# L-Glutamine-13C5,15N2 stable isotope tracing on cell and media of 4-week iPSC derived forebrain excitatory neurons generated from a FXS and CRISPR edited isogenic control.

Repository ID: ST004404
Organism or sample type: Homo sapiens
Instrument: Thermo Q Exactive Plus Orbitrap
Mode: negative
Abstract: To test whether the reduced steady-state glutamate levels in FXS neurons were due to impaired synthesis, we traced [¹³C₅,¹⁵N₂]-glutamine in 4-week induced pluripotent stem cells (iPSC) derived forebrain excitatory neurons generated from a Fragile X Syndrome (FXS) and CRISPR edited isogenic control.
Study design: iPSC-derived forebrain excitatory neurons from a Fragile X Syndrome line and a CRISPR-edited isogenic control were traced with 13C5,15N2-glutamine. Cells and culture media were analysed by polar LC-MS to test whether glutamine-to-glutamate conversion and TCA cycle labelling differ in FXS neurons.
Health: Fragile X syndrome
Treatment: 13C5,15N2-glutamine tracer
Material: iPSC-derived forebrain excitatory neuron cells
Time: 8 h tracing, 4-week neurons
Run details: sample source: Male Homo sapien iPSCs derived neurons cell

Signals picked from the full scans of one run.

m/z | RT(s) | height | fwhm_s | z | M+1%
82.040 | 96 | 4.3e6 | 29 | - | -
95.024 | 96 | 2.9e6 | 67 | - | -
86.023 | 96 | 2.4e6 | 52 | - | -
138.066 | 96 | 2.3e6 | 69 | - | -
108.055 | 96 | 2.2e6 | 67 | - | -
137.035 | 96 | 1.9e6 | 67 | - | -
96.055 | 96 | 1.9e6 | 75 | - | -
114.018 | 96 | 1.8e6 | 45 | - | -
125.034 | 96 | 1.7e6 | 45 | - | -
94.003 | 96 | 1.6e6 | 26 | - | -
97.039 | 96 | 1.6e6 | 75 | - | -
134.071 | 96 | 1.6e6 | 52 | - | -
138.030 | 96 | 1.4e6 | 50 | - | -
174.078 | 96 | 1.2e6 | 67 | - | -
152.046 | 96 | 1.2e6 | 45 | - | -
100.039 | 96 | 9.9e5 | 45 | - | -
81.044 | 97 | 3.7e6 | 39 | - | -
119.060 | 97 | 1.3e6 | 75 | - | -
162.078 | 97 | 1.1e6 | 67 | - | -
160.062 | 97 | 1.1e6 | 45 | - | -
118.040 | 104 | 7.0e6 | 37 | - | -
202.073 | 104 | 2.2e6 | 67 | - | -
210.078 | 104 | 1.9e6 | 67 | - | -
214.073 | 104 | 1.8e6 | 66 | - | -
225.089 | 104 | 1.7e6 | 13 | - | -
228.089 | 104 | 1.5e6 | 3 | - | -
158.035 | 104 | 1.2e6 | 66 | - | -
169.051 | 104 | 1.1e6 | 67 | - | -
237.089 | 104 | 1.0e6 | 3 | - | -
211.073 | 104 | 1.0e6 | 67 | - | -
230.105 | 104 | 9.7e5 | 3 | 1 | 5
179.057 | 104 | 9.6e5 | 67 | - | -
241.084 | 104 | 9.4e5 | 3 | - | -
229.084 | 104 | 9.1e5 | 3 | - | -
185.046 | 104 | 8.9e5 | 66 | - | -
106.040 | 113 | 6.3e7 | 23 | - | -
157.051 | 113 | 7.3e6 | 67 | - | -
105.045 | 113 | 6.3e6 | 59 | - | -
134.035 | 113 | 5.9e6 | 10 | - | -
121.051 | 113 | 5.6e6 | 72 | 1 | 5
163.062 | 113 | 4.6e6 | 67 | 1 | 7
147.067 | 113 | 4.4e6 | 73 | - | -
162.066 | 113 | 3.3e6 | 73 | 1 | 6
93.008 | 113 | 3.2e6 | 16 | - | -
198.078 | 113 | 2.9e6 | 67 | 1 | 9
177.077 | 113 | 2.5e6 | 66 | - | -
173.082 | 113 | 2.5e6 | 75 | - | -
111.055 | 113 | 2.1e6 | 79 | - | -
94.003 | 113 | 1.7e6 | 11 | - | -
117.020 | 113 | 1.6e6 | 16 | - | -
185.083 | 113 | 1.6e6 | 67 | - | -
201.078 | 113 | 1.6e6 | 66 | - | -
212.094 | 113 | 1.4e6 | 67 | - | -
76.987 | 113 | 1.4e6 | 11 | - | -
165.077 | 113 | 1.4e6 | 67 | - | -
200.094 | 113 | 1.3e6 | 67 | - | -
120.019 | 113 | 1.3e6 | 16 | - | -
196.062 | 113 | 1.3e6 | 67 | - | -
174.066 | 113 | 1.3e6 | 67 | - | -
156.056 | 113 | 1.3e6 | 73 | - | -
76.003 | 113 | 1.3e6 | 14 | - | -
155.035 | 113 | 1.2e6 | 16 | - | -
133.059 | 113 | 1.2e6 | 73 | - | -
135.067 | 113 | 1.2e6 | 17 | - | -
203.093 | 113 | 1.1e6 | 67 | - | -
204.089 | 113 | 1.1e6 | 67 | - | -
191.057 | 113 | 1.1e6 | 17 | - | -
132.019 | 113 | 1.0e6 | 16 | - | -
100.998 | 113 | 1.0e6 | 13 | - | -
139.050 | 113 | 1.0e6 | 69 | - | -
158.071 | 113 | 1.0e6 | 67 | - | -
115.014 | 113 | 9.5e5 | 11 | - | -
151.050 | 113 | 9.4e5 | 73 | - | -
118.004 | 113 | 9.1e5 | 7 | - | -
105.045 | 119 | 4.7e6 | 14 | 1 | 9
134.035 | 119 | 4.7e6 | 20 | - | -
148.051 | 119 | 4.6e6 | 47 | - | -
107.035 | 120 | 2.0e7 | 43 | - | -
353.049 | 123 | 1.1e6 | 8 | 1 | 20
365.118 | 126 | 8.4e6 | 7 | 1 | 17
82.040 | 126 | 3.1e6 | 7 | - | -
81.044 | 126 | 2.8e6 | 46 | - | -
287.141 | 126 | 1.2e6 | 9 | 1 | 16
468.130 | 126 | 2.6e6 | 10 | 1 | 20
107.043 | 127 | 3.0e6 | 44 | - | -
157.122 | 130 | 1.8e6 | 11 | - | -
117.033 | 132 | 9.8e5 | 10 | - | -
333.092 | 132 | 4.1e7 | 8 | 1 | 17
289.102 | 132 | 1.4e7 | 8 | 1 | 15
192.048 | 133 | 7.0e7 | 9 | 1 | 11
105.045 | 133 | 3.6e6 | 6 | - | -
667.191 | 133 | 2.8e6 | 7 | 1 | 36
109.040 | 143 | 9.9e6 | 34 | - | -
121.051 | 143 | 3.6e6 | 40 | - | -
121.040 | 143 | 1.6e6 | 34 | - | -
201.078 | 143 | 9.7e5 | 27 | - | -
225.089 | 143 | 1.1e6 | 14 | 1 | 12
105.045 | 144 | 4.0e6 | 34 | - | -
129.055 | 147 | 2.2e7 | 7 | 1 | 7
82.040 | 147 | 3.1e6 | 39 | - | -
114.018 | 147 | 1.1e6 | 30 | - | -
76.003 | 147 | 1.0e6 | 14 | - | -
100.998 | 147 | 1.0e6 | 13 | - | -
526.166 | 148 | 1.4e6 | 4 | 1 | 30
493.214 | 149 | 1.8e6 | 6 | 1 | 23
285.092 | 149 | 6.5e6 | 6 | 2 | 26
571.191 | 149 | 5.5e6 | 6 | 1 | 28
513.155 | 150 | 1.4e7 | 16 | 1 | 25
135.044 | 152 | 1.5e6 | 22 | - | -
136.051 | 166 | 2.5e6 | 4 | - | -
106.040 | 167 | 3.8e7 | 17 | - | -
115.039 | 170 | 1.0e6 | 20 | - | -
106.040 | 175 | 2.8e7 | 7 | - | -
136.051 | 175 | 1.9e6 | 10 | - | -
134.035 | 185 | 2.4e6 | 24 | - | -
136.051 | 185 | 1.9e6 | 16 | 1 | 6
82.040 | 185 | 1.7e6 | 17 | - | -
99.019 | 185 | 1.2e6 | 17 | - | -
101.060 | 186 | 8.7e5 | 39 | - | -
353.049 | 186 | 1.7e7 | 15 | 1 | 21
121.040 | 193 | 2.4e6 | 19 | - | -
285.092 | 195 | 1.7e6 | 23 | 2 | 29
183.066 | 202 | 9.9e5 | 13 | - | -
166.053 | 206 | 1.1e6 | 6 | - | -
166.053 | 211 | 1.2e6 | 81 | - | -
121.051 | 219 | 1.5e6 | 13 | - | -
106.040 | 221 | 1.9e7 | 7 | 1 | 5
107.035 | 221 | 8.1e6 | 13 | 1 | 5
83.024 | 221 | 4.9e6 | 7 | 1 | 3
145.051 | 221 | 3.7e6 | 10 | 1 | 6
91.029 | 221 | 3.1e6 | 12 | - | -
131.035 | 221 | 2.3e6 | 10 | 1 | 6
92.024 | 221 | 1.8e6 | 12 | - | -
148.051 | 221 | 1.8e6 | 12 | 1 | 7
134.035 | 221 | 1.7e6 | 12 | - | -
157.051 | 221 | 1.7e6 | 13 | 1 | 7
130.040 | 221 | 1.6e6 | 17 | 1 | 8
118.040 | 221 | 1.6e6 | 17 | 1 | 6
133.051 | 221 | 1.6e6 | 10 | 1 | 5
171.067 | 221 | 1.5e6 | 14 | 1 | 10
122.035 | 221 | 1.4e6 | 12 | 1 | 6
136.051 | 221 | 1.4e6 | 12 | 1 | 5
163.062 | 221 | 1.3e6 | 10 | - | -
81.044 | 221 | 1.3e6 | 13 | - | -
159.067 | 221 | 1.2e6 | 12 | 1 | 7
186.078 | 221 | 1.2e6 | 10 | 1 | 10
147.067 | 221 | 1.0e6 | 10 | 1 | 9
90.008 | 221 | 9.9e5 | 12 | - | -
110.035 | 221 | 9.3e5 | 12 | - | -
175.062 | 221 | 9.3e5 | 12 | - | -
106.040 | 225 | 9.8e6 | 7 | - | -
154.014 | 225 | 1.2e6 | 13 | 1 | 7
166.050 | 231 | 1.9e6 | 16 | 1 | 9
265.050 | 231 | 1.2e6 | 35 | 1 | 9
130.086 | 242 | 1.0e6 | 37 | - | -
121.051 | 248 | 1.2e6 | 6 | - | -
105.045 | 248 | 1.2e6 | 7 | - | -
107.035 | 250 | 7.1e6 | 13 | - | -
132.056 | 250 | 3.4e6 | 13 | 1 | 8
94.979 | 250 | 2.8e6 | 124 | - | -
131.035 | 250 | 2.0e6 | 12 | - | -
120.056 | 250 | 1.7e6 | 13 | - | -
118.040 | 250 | 1.4e6 | 13 | 1 | 7
130.040 | 250 | 1.4e6 | 13 | 1 | 7
171.067 | 250 | 1.3e6 | 13 | - | -
133.051 | 250 | 1.3e6 | 13 | - | -
157.051 | 250 | 1.2e6 | 13 | 1 | 9
90.008 | 250 | 1.0e6 | 12 | - | -
186.078 | 250 | 8.9e5 | 13 | - | -
147.067 | 250 | 8.7e5 | 13 | - | -
91.029 | 253 | 2.8e6 | 10 | - | -
87.007 | 253 | 1.1e6 | 16 | - | -
106.040 | 254 | 1.6e7 | 13 | 1 | 5
83.024 | 254 | 5.5e6 | 9 | 1 | 3
145.051 | 254 | 3.1e6 | 13 | 1 | 8
92.024 | 254 | 1.8e6 | 10 | - | -
134.035 | 254 | 1.7e6 | 12 | 1 | 6
148.051 | 254 | 1.6e6 | 13 | - | -
121.051 | 254 | 1.4e6 | 7 | - | -
136.051 | 254 | 1.4e6 | 12 | 1 | 6
122.035 | 254 | 1.3e6 | 13 | - | -
150.066 | 254 | 1.3e6 | 13 | - | -
163.062 | 254 | 1.1e6 | 13 | 1 | 9
159.067 | 254 | 1.1e6 | 13 | 1 | 8
110.035 | 254 | 9.8e5 | 10 | - | -
107.024 | 254 | 9.3e5 | 13 | - | -
219.044 | 260 | 1.1e6 | 16 | - | -
249.055 | 261 | 6.8e6 | 14 | 1 | 8
259.120 | 263 | 1.4e6 | 20 | 1 | 13
218.103 | 264 | 1.6e7 | 22 | 1 | 10
82.953 | 266 | 2.7e6 | 4 | - | -
106.040 | 268 | 3.4e7 | 6 | 1 | 5
83.024 | 268 | 1.0e7 | 6 | 1 | 3
109.040 | 268 | 8.5e6 | 7 | 1 | 5
91.029 | 268 | 5.5e6 | 9 | 1 | 6
92.024 | 268 | 3.4e6 | 7 | - | -
82.028 | 268 | 3.4e6 | 7 | - | -
148.051 | 268 | 3.0e6 | 9 | 1 | 9
105.045 | 268 | 2.7e6 | 9 | 1 | 7
122.035 | 268 | 2.7e6 | 9 | - | -
